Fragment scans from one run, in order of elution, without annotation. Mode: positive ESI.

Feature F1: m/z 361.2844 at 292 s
strong (>30%): 361.287 359.327 341.312 324.290
medium (5-30%): 359.235 342.336 341.702 341.242 325.329 323.085 318.156 315.080 284.169 284.105 283.240 265.091 217.196 195.119 193.037 175.111 163.075 133.103

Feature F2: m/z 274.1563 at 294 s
strong (>30%): 263.150 260.147 255.156 233.078 224.124 215.116
medium (5-30%): 272.151 271.158 271.118 242.061 234.137 233.136 232.101 228.176 226.135 225.102 187.111 181.084 162.063 157.065 107.088 99.989

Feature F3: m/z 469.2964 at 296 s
strong (>30%): 447.240 446.782 446.281 437.274
medium (5-30%): 467.309 465.248 458.298 457.790 449.281 449.239 448.784 448.244 447.281 438.277 437.778 436.267 431.277 431.223 429.233 428.268 373.275 355.261

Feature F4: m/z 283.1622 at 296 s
strong (>30%): 274.159 242.134 233.128 224.125 215.119
medium (5-30%): 283.165 272.158 263.175 263.069 262.872 254.138 253.874 251.142 240.183 221.117 217.152 207.072 207.052 206.113 196.096 119.087 93.071

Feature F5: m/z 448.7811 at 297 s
strong (>30%): 447.241 446.287 437.266 429.231 411.286
medium (5-30%): 447.168 446.388 445.834 437.192 430.251 428.297 407.748 401.259 389.256 373.273 371.257 355.268 271.206 193.121 135.115 131.088 85.104

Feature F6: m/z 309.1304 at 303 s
strong (>30%): 309.131
medium (5-30%): 306.999 284.139 259.126 248.129 248.087 245.062 234.122 218.131 211.176 205.083 203.125 197.132 195.157 187.112 170.099 153.101 151.110 111.043 95.086
weak (<5%): 293.347 292.130

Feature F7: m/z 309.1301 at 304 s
strong (>30%): 309.133
medium (5-30%): 307.124 306.189 300.164 300.106 293.143 289.181 287.164 253.147 244.140 242.128 237.094 215.108 205.072 191.176 177.112 176.219 169.090 154.078 135.118 109.099 107.051

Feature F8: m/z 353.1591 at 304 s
strong (>30%): 353.157
medium (5-30%): 351.311 351.200 319.104 315.656 315.230 313.211 303.116 298.194 297.149 289.128 281.149 266.222 229.077 209.055 203.144 193.118 191.089 185.046 173.129 124.112 83.051

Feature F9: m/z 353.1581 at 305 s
strong (>30%): 353.157
medium (5-30%): 310.272
weak (<5%): 343.282 338.219 314.723 303.083 301.670 300.670 290.156 261.078 259.161 241.170 211.136 198.104 191.090 173.135 151.019 140.103 140.037 140.009 132.101 123.118

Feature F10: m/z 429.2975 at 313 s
strong (>30%): 427.326 427.267 426.252 415.889 413.305 411.292 107.088
medium (5-30%): 427.361 395.293 394.285 393.267 314.249 295.238 280.215 253.194 231.980 213.163 203.138 189.169 169.106 135.115 119.085

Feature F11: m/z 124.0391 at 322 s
strong (>30%): 124.040
medium (5-30%): 80.048
weak (<5%): 113.957

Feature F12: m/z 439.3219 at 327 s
strong (>30%): 437.333 393.322 255.059 245.166 233.155 203.179 203.104 199.107 195.115 191.180 190.167 189.166 187.142 177.166 177.089 175.150 173.124 161.132 147.118 133.099 121.103 109.107

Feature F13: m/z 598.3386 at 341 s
strong (>30%): 208.061 162.055
medium (5-30%): 598.333 580.320 575.292 355.258 209.062 208.028 192.070 190.051 163.058 146.061
weak (<5%): 576.285 565.297 547.310 481.294 480.184 337.251 309.254 191.059 164.054 162.026

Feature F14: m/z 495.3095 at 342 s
strong (>30%): 495.307
medium (5-30%): 493.437 493.302 492.803 477.239 476.360 475.309 474.276 453.297 439.317 437.321 399.196 394.319 330.659 308.201 287.904 236.247 147.119 142.938 124.051 120.079 107.086

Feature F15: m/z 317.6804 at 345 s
strong (>30%): 307.180 306.671 306.171 265.146 256.141
medium (5-30%): 305.112 304.169 297.281 287.169 286.117 275.154 274.149 266.147 263.836 250.144 250.112 197.119 186.998 173.061 159.113 145.082 139.115

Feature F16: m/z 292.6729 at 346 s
strong (>30%): 279.165 267.154 258.148 249.143 240.135
medium (5-30%): 276.158 224.118 215.128 206.117 197.116 187.103 179.093 177.130 176.100 147.118 145.064 134.996 131.085 121.100 119.084 97.991 95.089

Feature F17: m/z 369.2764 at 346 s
strong (>30%): 369.277
medium (5-30%): 367.242 367.179 355.266 349.323 349.229 281.197 281.150 227.192 221.152 209.135 201.164 199.148 197.139 187.148 183.117 173.133 165.126 159.117 151.107 133.097 115.065

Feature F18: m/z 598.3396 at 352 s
strong (>30%): 208.060 190.051 162.054
medium (5-30%): 373.273 355.258 209.064 163.060
weak (<5%): 594.795 589.828 580.367 580.322 575.304 552.688 547.299 511.317 355.203 353.432 337.253 335.709 193.123 175.133 144.044

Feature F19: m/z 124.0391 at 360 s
strong (>30%): 124.040
medium (5-30%): 80.048

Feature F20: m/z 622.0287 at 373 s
strong (>30%): 622.029 620.317 230.042
medium (5-30%): 602.926 597.308 556.747 549.302 540.006 494.927 481.331 477.980 455.980 423.318 413.264 393.965 349.961 307.964 276.210 247.076 201.162 177.165 136.078

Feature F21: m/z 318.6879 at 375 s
strong (>30%): 310.149 282.029 264.019 257.141 244.160 235.154 119.087
medium (5-30%): 296.173 295.144 295.110 275.159 267.152 228.059 227.185 226.159 218.057 197.087 178.077 177.163 147.114 121.100 91.056

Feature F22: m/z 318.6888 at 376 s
strong (>30%): 307.183 300.033 282.029 266.151 257.148 253.174 248.150 244.156 235.150 81.071
medium (5-30%): 307.679 297.141 295.679 268.144 265.182 261.169 261.112 222.112 189.163 187.147 119.087 95.086

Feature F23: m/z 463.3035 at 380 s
strong (>30%): 463.305 289.216
medium (5-30%): 451.717 445.930 444.330 425.357 403.210 399.337 383.103 367.185 343.137 290.216 279.210 271.207 253.191 249.100 241.051 161.134 153.064 149.131 109.092 95.087

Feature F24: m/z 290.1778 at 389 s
strong (>30%): 288.294 258.157 249.150 240.147 233.074
medium (5-30%): 287.686 280.189 271.211 266.122 258.941 236.156 227.153 227.086 225.141 215.060 201.158 183.087 161.084 156.041 149.131 145.103 76.971

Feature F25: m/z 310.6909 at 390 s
strong (>30%): 279.171 258.159 249.154 233.069 215.056 109.101 95.084
medium (5-30%): 309.139 283.695 279.693 278.161 267.170 259.163 240.148 236.159 235.100 230.130 223.130 173.133 170.082 97.098 81.069

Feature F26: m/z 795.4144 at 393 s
strong (>30%): 440.358 439.359 281.052 203.179 191.178
medium (5-30%): 393.360 339.059 283.055 263.043 250.191 249.182 247.165 245.029 231.175 217.029 205.192 177.038 176.152 160.036 159.027 149.131 141.018

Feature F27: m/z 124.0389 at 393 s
strong (>30%): 124.039
medium (5-30%): 84.963
weak (<5%): 103.014

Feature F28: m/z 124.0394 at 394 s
strong (>30%): 124.041
medium (5-30%): 100.030
weak (<5%): 74.889

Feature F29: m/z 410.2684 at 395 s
strong (>30%): 410.264
medium (5-30%): 408.305 391.340 367.232 367.186 334.056 283.246 279.120 256.266 255.221 238.255 216.917 203.181 194.001 193.164 177.146 171.063 157.098 147.118 129.103 119.086 84.081

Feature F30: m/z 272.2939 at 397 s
strong (>30%): 272.295
medium (5-30%): 256.150 236.007 235.207 224.113 206.069 156.037
weak (<5%): 264.071 261.125 259.013 248.850 248.130 248.047 239.100 236.198 209.077 173.013 151.077 136.118 131.002 117.072 85.102

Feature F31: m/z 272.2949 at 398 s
strong (>30%): 272.295
medium (5-30%): 259.145 167.033 153.124
weak (<5%): 260.164 243.210 241.066 239.165 231.058 219.045 211.151 206.091 197.121 165.167 154.132 95.084

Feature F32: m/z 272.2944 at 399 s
strong (>30%): 272.295
medium (5-30%): 261.136 260.128 175.141
weak (<5%): 269.778 256.001 255.282 254.277 246.265 246.147 240.089 233.039 221.157 212.974 210.971 159.035 156.033 141.019 128.949

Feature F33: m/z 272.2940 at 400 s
strong (>30%): 272.296
medium (5-30%): 254.276 254.147 253.114 246.159 242.861 230.252 227.060 217.202 206.136 204.088 195.006 166.948 82.945 77.980
weak (<5%): 270.317 227.119 201.160 148.079

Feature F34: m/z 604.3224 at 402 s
strong (>30%): 604.326 317.063 214.048 207.007
medium (5-30%): 602.437 602.323 601.358 515.312 512.270 511.273 414.273 413.274 318.071 282.044 281.040 245.035 243.029 183.008 173.022 171.005 127.038 81.036

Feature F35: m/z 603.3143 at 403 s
strong (>30%): 317.065 214.044
medium (5-30%): 600.342 511.275 356.262 343.275 339.151 318.068 281.043 273.159 243.031 207.007 204.084 192.064 191.180 173.018 171.006 155.014 146.062 127.041 109.029 98.983

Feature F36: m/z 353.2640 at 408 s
strong (>30%): 353.265
medium (5-30%): 285.158 177.164 163.028 133.082
weak (<5%): 351.254 351.211 350.858 334.314 328.933 327.708 326.780 325.104 313.126 256.168 197.033 193.156 184.076 155.039 153.996

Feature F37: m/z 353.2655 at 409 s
strong (>30%): 353.262
medium (5-30%): 351.246 351.196 328.976 323.166 310.243 304.986 300.102 293.105 291.197 279.277 267.166 258.065 247.012 201.161 177.091 147.076 136.989 121.095 99.015 97.101 89.061

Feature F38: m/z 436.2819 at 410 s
strong (>30%): 436.281 264.266
medium (5-30%): 434.334 433.203 418.268 383.333 302.200 282.283 265.277 235.163 203.180 201.162 191.180 189.167 177.165 175.114 161.132 149.133 121.108 119.084 107.085 95.087

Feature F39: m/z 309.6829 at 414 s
strong (>30%): 298.676 298.175 287.170
medium (5-30%): 307.678 307.178 299.174 296.678 293.108 290.216 269.161 266.146 257.147 248.141 239.141 230.132 202.096 199.145 198.095 173.127 159.123 147.116 97.993

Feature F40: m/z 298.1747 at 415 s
strong (>30%): 298.172 279.232
medium (5-30%): 296.176 269.168 261.214 259.105 257.147 248.139 248.067 239.141 223.116 179.142 173.100 162.056 157.027 147.118 135.115 132.098 123.111 107.083 95.084 93.072

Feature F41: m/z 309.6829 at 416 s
strong (>30%): 299.181 298.671 298.176 295.677 248.140
medium (5-30%): 307.689 307.177 296.681 296.174 287.168 266.150 259.091 257.149 256.130 252.155 234.148 225.141 216.137 189.162 182.074 149.096 94.078

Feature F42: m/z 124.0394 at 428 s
strong (>30%): 124.038
medium (5-30%): 115.019

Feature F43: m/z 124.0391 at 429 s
strong (>30%): 124.039
medium (5-30%): 102.971

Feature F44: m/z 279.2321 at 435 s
strong (>30%): 279.229
medium (5-30%): 273.132 264.156 259.140 257.155 254.146 248.143 243.209 234.005 211.102 201.169 191.064 177.129 151.142 137.135 123.118 121.102 109.104 95.082 82.075 81.071 79.056

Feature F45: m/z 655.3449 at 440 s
strong (>30%): 317.061 281.043 207.005
medium (5-30%): 563.296 472.361 318.067 299.054 282.043 247.239 243.025 225.017 179.008 173.019 171.010 155.010 127.040 109.028 98.984
weak (<5%): 653.360 647.405 181.004 115.154

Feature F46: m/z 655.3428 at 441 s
strong (>30%): 317.062
medium (5-30%): 563.296 532.269 527.276 513.279 318.069 281.039 243.025 216.034 207.005 173.018 171.006 132.011 98.983
weak (<5%): 615.070 566.366 564.301 411.308 326.153 269.106 189.009 109.024

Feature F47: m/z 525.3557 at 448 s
strong (>30%): 525.358 522.349 184.074
medium (5-30%): 487.324 481.297 467.203 454.220 433.329 392.164 374.261 361.185 340.298 337.208 299.083 285.245 283.232 181.166 149.135 145.088 106.046 104.107 86.095

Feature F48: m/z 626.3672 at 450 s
strong (>30%): 626.367 292.299 286.067
medium (5-30%): 624.374 623.394 623.035 605.314 571.129 534.836 534.319 475.216 465.224 433.105 420.172 390.284 348.157 296.016 293.299 287.083 268.049 261.196 207.004

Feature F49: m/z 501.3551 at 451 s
strong (>30%): 501.355
medium (5-30%): 499.372 457.325
weak (<5%): 499.284 494.335 483.342 483.290 480.030 465.338 458.324 457.147 440.322 403.263 399.085 393.315 372.212 327.281 265.180 225.162 203.143 187.155 145.085

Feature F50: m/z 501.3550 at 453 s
strong (>30%): 501.355
medium (5-30%): 499.371 499.310 498.397 498.347 481.191 475.245 457.323 444.278 439.720 439.318 343.181 313.275 203.185 135.118
weak (<5%): 454.743 424.896 369.181 315.021 207.115 170.161 147.118

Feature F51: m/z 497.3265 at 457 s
strong (>30%): 497.324
medium (5-30%): 495.309 455.351 355.228 161.026 149.096 145.086
weak (<5%): 457.339 454.199 439.994 437.326 419.211 404.194 355.203 319.657 305.114 277.222 223.035 189.086 173.042 124.997 108.091

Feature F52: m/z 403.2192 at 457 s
strong (>30%): 401.337 400.375 393.209 385.341 383.334 380.137 378.305 331.101 283.248 271.204 264.134 216.950 196.141 191.002 167.004 149.135 149.062 123.046 123.029 121.086 119.093 109.102

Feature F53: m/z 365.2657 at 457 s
strong (>30%): 365.263 363.239 307.153
medium (5-30%): 344.133 324.246 323.197 295.189 288.918 286.869 275.147 271.130 241.066 228.112 218.893 195.001 177.100 177.048 171.126 167.082 141.067 135.084 119.086

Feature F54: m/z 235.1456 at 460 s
strong (>30%): 235.148 198.126
medium (5-30%): 209.088 199.116 199.051 192.986 190.110 180.125 173.119 173.085 170.113 167.024 163.153 156.077 151.147 149.011 131.004 121.032 116.987 104.069 95.077 93.055

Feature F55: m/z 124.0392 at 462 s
strong (>30%): 124.040
medium (5-30%): 113.965 99.948
weak (<5%): 100.032

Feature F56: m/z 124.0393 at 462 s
strong (>30%): 124.039 123.054
medium (5-30%): 124.087

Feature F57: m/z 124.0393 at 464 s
strong (>30%): 124.038 123.056
medium (5-30%): 124.089 124.014 123.089 123.036
weak (<5%): 123.017

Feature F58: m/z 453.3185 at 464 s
strong (>30%): 453.321
medium (5-30%): 451.321 451.295 451.256 437.350 399.296 385.170 382.967 337.204 290.934 289.221 287.188 261.184 241.199 227.180 221.159 219.180 217.154 191.142 175.160 146.102 122.099

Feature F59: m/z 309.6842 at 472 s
strong (>30%): 307.682 307.183 298.677 298.174 265.146 256.143
medium (5-30%): 304.168 289.179 288.176 288.147 284.153 274.087 266.152 252.152 249.131 226.152 177.163 158.978 141.023 139.114 125.096 123.115

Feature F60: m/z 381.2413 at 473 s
strong (>30%): 381.243 269.249 169.026
medium (5-30%): 379.278 363.231 359.143 339.206 333.273 313.217 295.002 287.151 270.254 249.118 244.045 193.191 141.089 125.134 125.125 112.999 99.987 99.042 95.088

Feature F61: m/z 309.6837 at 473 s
strong (>30%): 307.179 298.672 298.174
medium (5-30%): 308.184 296.163 288.684 285.142 279.129 277.154 274.154 266.150 265.144 257.138 256.146 235.147 217.191 217.144 208.887 190.176 141.032 131.002 110.899

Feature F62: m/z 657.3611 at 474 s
strong (>30%): 317.063
medium (5-30%): 566.313 565.315 318.063 281.041 243.027 225.013 207.007 173.022 155.008 109.028 98.985
weak (<5%): 649.285 489.194 299.060 244.094 202.070 171.207 171.006 135.087 127.040 126.140

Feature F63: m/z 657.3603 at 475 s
strong (>30%): 317.063
medium (5-30%): 565.310 318.068 281.041 243.025 207.004 173.020 171.008 155.009 127.040 98.986
weak (<5%): 654.898 566.327 508.140 495.244 361.195 299.057 245.058 225.013 208.005 167.092 109.030

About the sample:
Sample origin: Mus musculus
Instrument: Bruker impact HD (Q-TOF)
Preparation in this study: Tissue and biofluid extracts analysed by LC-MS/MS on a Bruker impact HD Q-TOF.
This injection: treatment: poly(I:C) (maternal immune stimulation); time: embryonic day 17.5
Dataset: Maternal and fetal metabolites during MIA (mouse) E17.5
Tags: Microbiome, pregnancy, fetomaternal
